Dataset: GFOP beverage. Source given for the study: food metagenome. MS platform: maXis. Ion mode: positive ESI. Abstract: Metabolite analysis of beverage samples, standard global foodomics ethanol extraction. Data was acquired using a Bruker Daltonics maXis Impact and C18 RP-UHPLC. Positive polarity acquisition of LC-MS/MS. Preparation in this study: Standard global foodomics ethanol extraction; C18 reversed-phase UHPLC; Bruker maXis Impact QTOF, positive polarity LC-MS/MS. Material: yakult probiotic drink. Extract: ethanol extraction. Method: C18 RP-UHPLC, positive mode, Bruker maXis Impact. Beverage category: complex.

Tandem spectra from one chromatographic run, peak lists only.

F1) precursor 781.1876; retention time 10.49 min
- major: 781.188
- moderate: 299.064 / 300.063 / 301.061 / 355.069 / 356.071 / 357.072 / 359.033 / 360.033 / 361.020
- minor: 184.071 / 224.061 / 281.049 / 285.010 / 297.082 / 358.066

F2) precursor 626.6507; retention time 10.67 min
- major: 623.032 / 624.033
- moderate: 190.903 / 478.993 / 541.005 / 542.013 / 559.023 / 625.036
- minor: 332.944 / 351.961 / 393.976 / 394.973 / 622.020

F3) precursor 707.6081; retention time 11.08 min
- major: 707.607
- minor: 190.901 / 203.052 / 365.104 / 705.594

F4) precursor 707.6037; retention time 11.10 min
- major: 707.608
- moderate: 203.054 / 365.107 / 705.591
- minor: 366.113

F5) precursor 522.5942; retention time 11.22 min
- major: 522.597
- moderate: 190.901 / 365.101
- minor: 381.327

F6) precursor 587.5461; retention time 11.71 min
- major: 587.551
- moderate: 365.102

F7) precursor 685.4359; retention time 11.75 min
- major: 685.436
- minor: 365.106

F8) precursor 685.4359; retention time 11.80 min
- major: 685.436

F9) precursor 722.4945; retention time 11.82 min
- major: 685.436 / 686.438
- moderate: 495.264 / 551.328 / 607.390 / 663.453
- minor: 365.101 / 439.202 / 496.268 / 552.333 / 608.401 / 664.455 / 703.447

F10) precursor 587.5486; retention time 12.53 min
- major: 587.547
- moderate: 173.987 / 237.981 / 585.535
- minor: 152.963

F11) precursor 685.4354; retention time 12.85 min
- major: 685.435
- moderate: 491.888 / 683.434
